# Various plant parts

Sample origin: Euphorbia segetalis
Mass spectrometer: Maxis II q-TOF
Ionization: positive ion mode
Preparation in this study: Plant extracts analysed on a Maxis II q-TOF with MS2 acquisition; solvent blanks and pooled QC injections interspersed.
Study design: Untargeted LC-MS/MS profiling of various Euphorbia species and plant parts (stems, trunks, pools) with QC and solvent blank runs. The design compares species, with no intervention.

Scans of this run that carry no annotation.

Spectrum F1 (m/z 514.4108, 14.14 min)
{"peaks": [[497.3969, 137], [480.3754, 96], [479.3759, 520], [313.2769, 347], [242.1485, 54], [241.1437, 999], [167.1059, 56], [139.1116, 40], [121.0999, 43]]}

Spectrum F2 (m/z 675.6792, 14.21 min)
{"peaks": [[339.3478, 180], [338.3471, 999], [321.3176, 123], [303.3065, 41]]}

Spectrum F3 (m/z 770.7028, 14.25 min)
{"peaks": [[433.3691, 153], [416.3636, 43], [415.3576, 295], [398.3514, 175], [397.3484, 999], [380.3409, 59], [379.3376, 325], [338.3429, 52]]}

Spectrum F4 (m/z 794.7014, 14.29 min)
{"peaks": [[458.3747, 208], [457.3683, 999], [456.3503, 90], [455.3424, 59], [339.3431, 72], [338.3425, 118], [111.0811, 59]]}

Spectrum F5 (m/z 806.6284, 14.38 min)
{"peaks": [[415.2709, 50], [414.2711, 64], [399.3308, 118], [392.2898, 139], [391.2866, 999], [279.1596, 274], [261.1500, 118], [167.0338, 313], [149.0229, 862], [113.1325, 225]]}

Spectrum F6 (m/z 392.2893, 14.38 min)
{"peaks": [[167.0343, 179], [150.0269, 129], [149.0249, 999]]}

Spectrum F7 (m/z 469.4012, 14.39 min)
{"peaks": [[452.3764, 190], [419.3887, 92], [340.2487, 152], [322.2387, 186], [229.1261, 57], [228.1236, 800], [211.1176, 62], [210.1132, 999], [182.1183, 66], [164.1045, 40], [150.0928, 40], [149.0979, 46], [136.1116, 54], [113.1326, 43]]}

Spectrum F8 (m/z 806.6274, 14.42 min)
{"peaks": [[613.4856, 52], [569.4213, 44], [399.3281, 139], [392.2887, 152], [391.2858, 999], [335.2589, 209], [279.1599, 279], [261.1483, 101], [167.0334, 312], [149.0226, 757], [113.1316, 202]]}

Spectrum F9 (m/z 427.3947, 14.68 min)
{"peaks": [[427.3957, 999], [409.3831, 46], [313.2905, 79], [299.2732, 58], [289.2532, 109], [273.2599, 53], [259.2427, 49], [249.2221, 53], [245.2272, 118], [235.2058, 134], [231.2105, 98], [221.1902, 209], [219.2109, 158], [217.1959, 132], [209.1899, 176], [206.1988, 71], [205.1954, 670], [203.1798, 85], [195.1736, 39], [191.1795, 171], [181.1597, 67], [179.1782, 35], [177.1634, 99], [167.1424, 38], [163.1479, 101], [149.1322, 120], [147.1167, 39], [137.1319, 90], [135.1167, 104], [123.1160, 98], [121.1010, 77], [111.1166, 58], [109.1013, 279], [107.0851, 54], [95.0854, 159], [85.0653, 283]]}

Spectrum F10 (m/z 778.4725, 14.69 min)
{"peaks": [[778.4796, 131], [702.4440, 54], [701.4244, 118], [642.4153, 215], [641.4081, 999], [581.3785, 122], [571.4038, 71], [539.3860, 75], [539.3788, 89], [521.3678, 167], [493.3704, 51], [474.2225, 97], [473.2204, 592], [431.2027, 215], [413.2025, 167], [385.2031, 133], [371.1886, 171], [353.1777, 152], [343.1956, 78], [337.1289, 82], [329.1745, 178], [325.1804, 67], [312.1669, 73], [311.1647, 506], [301.1816, 47], [293.1550, 323], [283.1720, 224], [265.1589, 313], [249.1135, 178], [211.2072, 111], [199.0783, 78], [189.0918, 77], [187.1113, 58], [173.0953, 58], [171.0765, 101], [95.0849, 172]]}

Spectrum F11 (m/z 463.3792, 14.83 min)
{"peaks": [[463.3810, 999], [446.3713, 64], [445.3695, 269], [427.3608, 12], [417.3740, 32], [385.3505, 14], [373.3132, 15], [347.3331, 40], [319.3011, 44], [301.2901, 14], [177.0911, 19], [167.0702, 31], [139.0753, 121], [127.0753, 105], [125.0584, 12], [85.1013, 12]]}

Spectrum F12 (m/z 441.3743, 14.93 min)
{"peaks": [[441.3748, 999], [424.3669, 69], [423.3622, 229], [407.3656, 42], [383.3326, 50], [243.2117, 41], [229.1941, 47], [217.1953, 169], [215.1807, 77], [205.1955, 82], [203.1797, 391], [201.1646, 112], [191.1793, 280], [189.1639, 125], [187.1480, 89], [177.1624, 113], [175.1479, 129], [173.1333, 83], [165.1273, 44], [163.1485, 90], [161.1320, 221], [159.1160, 122], [149.1322, 222], [147.1170, 219], [145.1008, 68], [137.1322, 61], [135.1164, 251], [133.0996, 114], [123.1162, 111], [121.1010, 197], [119.0841, 78], [109.1007, 211], [107.0855, 129], [105.0700, 52], [95.0852, 195], [93.0688, 45]]}

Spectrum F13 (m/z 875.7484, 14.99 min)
{"peaks": [[447.3860, 109], [429.3752, 168], [412.3680, 143], [411.3655, 999], [393.3544, 193]]}

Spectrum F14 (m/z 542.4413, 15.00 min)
{"peaks": [[508.4090, 124], [507.4064, 570], [314.2774, 67], [313.2756, 562], [270.1791, 77], [269.1758, 999], [195.1382, 72], [149.1308, 98]]}

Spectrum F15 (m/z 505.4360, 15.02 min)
{"peaks": [[489.4090, 451], [488.3911, 406], [472.4344, 754], [471.3794, 522], [469.3695, 451], [427.3945, 309], [400.2277, 342], [369.3008, 419], [331.2327, 354], [319.2271, 380], [311.2886, 393], [297.2842, 348], [279.3029, 367], [261.2618, 335], [241.0899, 399], [237.1246, 354], [227.1166, 477], [213.1109, 342], [211.0497, 438], [208.0656, 354], [207.0975, 361], [207.0689, 309], [193.1174, 393], [189.1604, 380], [179.0988, 432], [176.1510, 348], [176.1087, 496], [157.1006, 483], [149.1339, 309], [149.0944, 999], [135.1155, 361], [121.1055, 432], [101.0589, 367], [95.0868, 496], [94.0757, 496], [80.9700, 425]]}

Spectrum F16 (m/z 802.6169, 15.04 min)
{"peaks": [[752.6019, 195], [751.5835, 725], [717.5880, 209], [455.3577, 268], [441.3678, 156], [440.3614, 154], [439.3602, 999], [437.3623, 119], [425.3734, 133], [422.3638, 320], [421.3493, 989], [403.3397, 257], [397.3085, 345], [379.2960, 152], [329.2516, 157], [287.2369, 156], [269.2362, 202], [255.2171, 145], [249.1857, 347], [221.1538, 133], [203.1779, 503], [201.1626, 167], [193.1247, 218], [191.1798, 387], [181.1240, 149], [165.1292, 560], [161.1293, 161], [159.1147, 158], [147.1180, 176], [137.1343, 125], [135.1149, 231], [123.0782, 250], [121.1036, 184], [111.0780, 120], [109.1002, 268], [107.0866, 149]]}

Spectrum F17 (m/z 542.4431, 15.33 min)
{"peaks": [[508.4113, 80], [507.4073, 335], [342.3091, 49], [341.3073, 351], [242.1480, 71], [241.1446, 999], [167.1060, 54], [139.1109, 53], [121.1012, 65]]}

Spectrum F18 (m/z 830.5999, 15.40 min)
{"peaks": [[830.6078, 121], [618.5185, 171], [617.5153, 999], [615.5024, 95], [599.5041, 49], [536.4434, 50], [535.4393, 494], [496.4131, 56], [495.4059, 257], [373.1895, 98], [349.2397, 280], [342.3088, 125], [341.3066, 998], [333.2441, 412], [299.1519, 49], [275.2038, 232], [269.1764, 80], [267.2713, 49], [259.2062, 567], [257.1956, 74], [241.1957, 90], [229.1437, 65], [227.1268, 102], [173.0424, 50], [161.1333, 83], [147.1195, 88], [145.0990, 48], [135.1154, 52], [133.1022, 118], [131.0874, 61], [127.0383, 61], [121.1006, 83], [109.0988, 78], [107.0843, 64], [95.0844, 43], [93.0709, 55]]}

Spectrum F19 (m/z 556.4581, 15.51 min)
{"peaks": [[522.4270, 265], [521.4232, 999], [367.3260, 74], [341.3061, 434], [256.1658, 69], [255.1609, 751], [229.1391, 40], [199.1354, 57], [181.1219, 84], [163.1124, 44], [153.1280, 152], [135.1186, 55], [85.0290, 81]]}

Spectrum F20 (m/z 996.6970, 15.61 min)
{"peaks": [[996.6837, 999], [479.3703, 406], [467.3698, 633], [313.2711, 635], [307.1845, 307], [291.1923, 299], [289.1768, 361], [273.1859, 743], [271.1664, 392], [267.1609, 438], [261.1851, 307], [257.1878, 322], [239.2345, 415], [233.1528, 666], [189.1178, 509], [185.1323, 311], [171.1172, 439], [165.0830, 332], [161.0909, 279], [159.1127, 294], [155.1068, 285], [145.0952, 320], [143.0835, 282], [137.0950, 683], [135.0782, 496], [129.0661, 421], [123.1161, 458], [121.1023, 547], [109.0981, 676], [107.0869, 656], [105.0676, 627], [97.0644, 439], [95.0839, 552], [95.0466, 294], [93.0696, 337], [83.0839, 513]]}

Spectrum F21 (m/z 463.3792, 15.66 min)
{"peaks": [[463.3742, 527], [446.3659, 182], [445.3639, 999], [427.3534, 161], [417.3708, 92], [403.3531, 109], [399.3562, 90], [307.2967, 57], [181.0836, 46], [177.0887, 662], [167.0681, 83], [165.0519, 51], [139.0730, 193], [137.0569, 52], [111.1149, 48]]}

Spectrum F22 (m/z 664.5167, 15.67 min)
{"peaks": [[614.4823, 146], [613.4766, 498], [611.4642, 82], [595.4655, 152], [572.4294, 65], [571.4311, 365], [532.4025, 99], [531.3994, 419], [349.2345, 195], [338.2739, 132], [337.2716, 999], [335.2544, 83], [333.2403, 486], [291.1933, 70], [275.1990, 265], [263.2353, 121], [259.2036, 331], [257.1875, 89], [241.1932, 80], [175.1460, 64], [161.1297, 100], [159.1142, 107], [149.1298, 64], [147.1145, 113], [145.0991, 66], [135.1146, 83], [133.0993, 136], [131.0841, 78], [121.0995, 94], [119.0836, 102], [109.0989, 74], [107.0831, 67], [105.0688, 63], [95.0843, 118], [93.0687, 70], [81.0687, 85]]}

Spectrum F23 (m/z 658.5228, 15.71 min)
{"peaks": [[658.5181, 52], [623.4885, 66], [607.4924, 53], [590.4805, 48], [589.4792, 127], [523.3934, 108], [491.3988, 58], [484.3617, 88], [483.3652, 108], [467.3736, 118], [411.3438, 109], [385.2515, 47], [366.2328, 52], [352.2520, 49], [351.2506, 394], [314.2742, 110], [313.2721, 594], [299.2005, 110], [293.2051, 73], [277.2128, 170], [267.1562, 62], [257.1533, 66], [243.1376, 67], [239.2359, 63], [229.1431, 82], [228.1290, 68], [227.1252, 999], [191.1041, 50], [189.1123, 69], [183.0993, 144], [171.1013, 79], [139.1083, 68], [133.1016, 47], [125.0936, 63], [109.0972, 71], [95.0838, 69]]}

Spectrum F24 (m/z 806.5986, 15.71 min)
{"peaks": [[806.5925, 66], [575.4999, 145], [468.3742, 105], [467.3685, 433], [353.2630, 47], [338.2717, 56], [337.2724, 480], [331.2795, 66], [314.2773, 59], [313.2696, 999], [287.1789, 58], [263.2340, 276], [245.2233, 62], [229.1417, 167], [127.0380, 41], [109.0999, 66]]}

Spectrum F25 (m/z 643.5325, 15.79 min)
{"peaks": [[608.4855, 48], [590.4786, 203], [589.4760, 266], [469.3739, 54], [468.3712, 418], [467.3680, 726], [352.2544, 184], [351.2499, 442], [315.2786, 42], [314.2763, 328], [313.2706, 999], [278.2163, 73], [277.2144, 283], [259.2030, 127], [259.1518, 54], [241.1931, 75], [241.1412, 109], [229.1417, 145], [227.1258, 133], [173.1154, 65], [167.1031, 49], [155.1015, 41], [149.1277, 41], [149.0953, 48], [135.1167, 49], [123.1158, 43], [109.0989, 101], [107.0832, 49], [95.0844, 61], [93.0687, 44], [81.0690, 63]]}

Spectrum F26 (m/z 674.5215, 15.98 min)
{"peaks": [[505.3874, 116], [467.3695, 80], [401.2475, 101], [314.2765, 122], [313.2711, 999], [275.1483, 59], [267.1574, 331], [257.2480, 48], [229.1403, 161], [227.1266, 42], [209.1149, 89], [199.1320, 115], [193.1211, 77], [175.1105, 47], [173.1161, 65], [163.1098, 90], [155.1072, 75], [125.0940, 80], [121.1010, 48], [109.0992, 177], [107.0829, 43], [97.1006, 100], [95.0843, 99], [83.0849, 44]]}

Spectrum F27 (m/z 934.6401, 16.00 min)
{"peaks": [[934.6347, 519], [806.4860, 49], [805.4822, 223], [750.4224, 295], [749.4203, 999], [732.4143, 56], [731.4086, 230], [694.3605, 181], [693.3600, 797], [676.3549, 55], [675.3459, 164], [639.4206, 153], [638.3018, 155], [637.2973, 652], [619.2850, 114], [583.3610, 165], [582.2360, 58], [581.2346, 415], [563.2240, 83], [528.3007, 191], [527.2981, 936], [472.2358, 80], [471.2355, 554], [416.1738, 53], [415.1726, 461], [260.1701, 57], [259.1666, 87], [219.1735, 228], [205.1202, 41], [163.1094, 55], [149.0589, 56]]}

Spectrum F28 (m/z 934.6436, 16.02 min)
{"peaks": [[934.6335, 654], [861.5407, 51], [806.4835, 63], [805.4829, 160], [750.4232, 221], [749.4227, 999], [732.4150, 45], [731.4097, 134], [694.3610, 130], [693.3596, 473], [675.3457, 79], [639.4232, 80], [638.2980, 68], [637.2977, 291], [619.2875, 44], [583.3584, 99], [581.2346, 153], [528.3004, 87], [527.2971, 405], [472.2377, 43], [471.2351, 233], [415.1716, 136]]}

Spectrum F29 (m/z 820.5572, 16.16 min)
{"peaks": [[820.5470, 200], [614.4872, 63], [613.4770, 288], [595.4715, 137], [337.2734, 64], [336.2582, 105], [335.2558, 999], [333.2391, 48], [261.2197, 180], [259.2040, 63]]}

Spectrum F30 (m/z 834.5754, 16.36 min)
{"peaks": [[834.5686, 161], [614.4741, 59], [613.4767, 275], [595.4647, 91], [337.2738, 92], [336.2636, 106], [335.2560, 999], [333.2411, 94], [261.2190, 176], [259.2014, 76], [243.2101, 40], [205.0690, 240], [187.0595, 169], [145.0451, 56], [133.0481, 50], [127.0379, 74]]}

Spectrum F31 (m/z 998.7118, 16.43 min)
{"peaks": [[998.7021, 839], [479.3712, 694], [467.3698, 693], [313.2715, 878], [275.1970, 430], [273.1836, 568], [239.2359, 653], [209.1165, 344], [177.1249, 376], [175.1097, 339], [163.1121, 512], [159.1142, 363], [153.0909, 335], [149.0945, 433], [147.1150, 388], [145.0994, 497], [143.0846, 349], [137.0930, 503], [135.0785, 370], [133.1003, 546], [131.0842, 398], [121.0999, 619], [119.0837, 858], [111.0774, 326], [109.1005, 999], [109.0619, 345], [107.0857, 395], [105.0680, 340], [97.0628, 366], [95.0835, 838], [93.0680, 749], [91.0538, 440], [83.0844, 312], [81.0691, 491], [81.0343, 331], [79.0535, 400]]}

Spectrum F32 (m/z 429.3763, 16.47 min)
{"peaks": [[429.3744, 999], [411.3608, 20], [303.2315, 19], [289.2136, 16], [233.1520, 17], [219.1363, 31], [205.1210, 42], [191.1053, 24], [177.0894, 19], [175.1100, 17], [166.0930, 24], [165.0907, 368], [163.1107, 78]]}

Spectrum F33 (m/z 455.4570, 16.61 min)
{"peaks": [[439.4161, 340], [421.4026, 460], [421.3333, 256], [351.3091, 246], [311.2751, 335], [263.2008, 343], [226.2245, 273], [217.1946, 325], [215.1756, 626], [205.1967, 412], [203.1781, 313], [203.1426, 582], [191.1733, 460], [189.1605, 318], [189.1227, 462], [181.1208, 470], [175.1447, 385], [173.1273, 832], [163.1520, 383], [161.1248, 283], [159.1193, 239], [147.1156, 457], [145.0993, 547], [137.1295, 713], [135.1155, 820], [133.0988, 629], [131.0798, 288], [127.0730, 301], [123.1154, 263], [121.1023, 999], [111.1153, 708], [109.1000, 748], [107.0843, 236], [105.0686, 291], [95.0837, 805], [93.0692, 343]]}

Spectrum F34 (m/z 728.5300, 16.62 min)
{"peaks": [[728.5308, 97], [607.4866, 90], [589.4752, 193], [508.4077, 64], [507.4013, 374], [483.3691, 45], [468.3740, 206], [467.4382, 54], [467.3736, 999], [369.3355, 98], [352.2534, 44], [351.2511, 537], [314.2747, 94], [313.2716, 675], [277.2136, 305], [259.2032, 58], [229.1424, 108], [227.1252, 295], [209.1204, 41], [179.1380, 42], [159.1134, 45], [145.1015, 40], [109.0999, 120], [107.0856, 60], [97.1020, 49], [95.0854, 45], [81.0710, 75]]}

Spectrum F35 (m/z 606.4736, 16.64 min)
{"peaks": [[555.4387, 87], [527.4429, 134], [431.3872, 44], [301.1776, 44], [195.0645, 406], [178.0551, 56], [177.0534, 999], [145.0269, 88], [137.0580, 82]]}

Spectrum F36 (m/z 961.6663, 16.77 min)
{"peaks": [[621.5342, 47], [620.5304, 455], [619.5259, 426], [602.5206, 252], [601.5137, 234], [342.3076, 425], [341.3043, 999], [336.2603, 396], [335.2573, 992], [262.2234, 141], [261.2200, 416], [243.2076, 89], [163.0593, 151], [145.0485, 83], [91.0380, 43]]}

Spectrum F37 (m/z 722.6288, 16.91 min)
{"peaks": [[722.6260, 135], [704.6109, 143], [608.5190, 115], [581.4953, 218], [580.4905, 999], [562.4793, 160], [280.2642, 73]]}

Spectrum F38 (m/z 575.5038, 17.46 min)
{"peaks": [[575.5048, 999], [512.4109, 90], [313.2785, 143], [303.1848, 125], [302.2164, 79], [301.2111, 101], [285.2286, 93], [283.1969, 112], [278.1779, 76], [243.2118, 96], [239.2374, 149], [228.1413, 84], [201.1299, 208], [180.8172, 102], [178.0588, 296], [177.0916, 78], [177.0539, 880], [175.1447, 75], [150.0555, 81], [149.1351, 310], [147.1404, 88], [145.0983, 187], [138.1035, 75], [137.1311, 103], [133.1082, 110], [123.1199, 173], [121.1122, 94], [111.0809, 149], [110.1037, 167], [109.1067, 186], [96.0858, 84], [95.0837, 205], [95.0481, 76], [85.0981, 142], [83.0838, 156], [81.0713, 181]]}

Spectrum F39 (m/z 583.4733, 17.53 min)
{"peaks": [[583.4738, 117], [556.4803, 183], [555.4803, 999], [460.4243, 43], [459.4212, 230], [431.4250, 103], [195.0657, 44], [177.0540, 129], [137.0597, 84]]}

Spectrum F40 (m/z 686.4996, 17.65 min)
{"peaks": [[314.1840, 127], [313.1819, 999], [295.1706, 271], [277.1600, 50], [267.1757, 90]]}
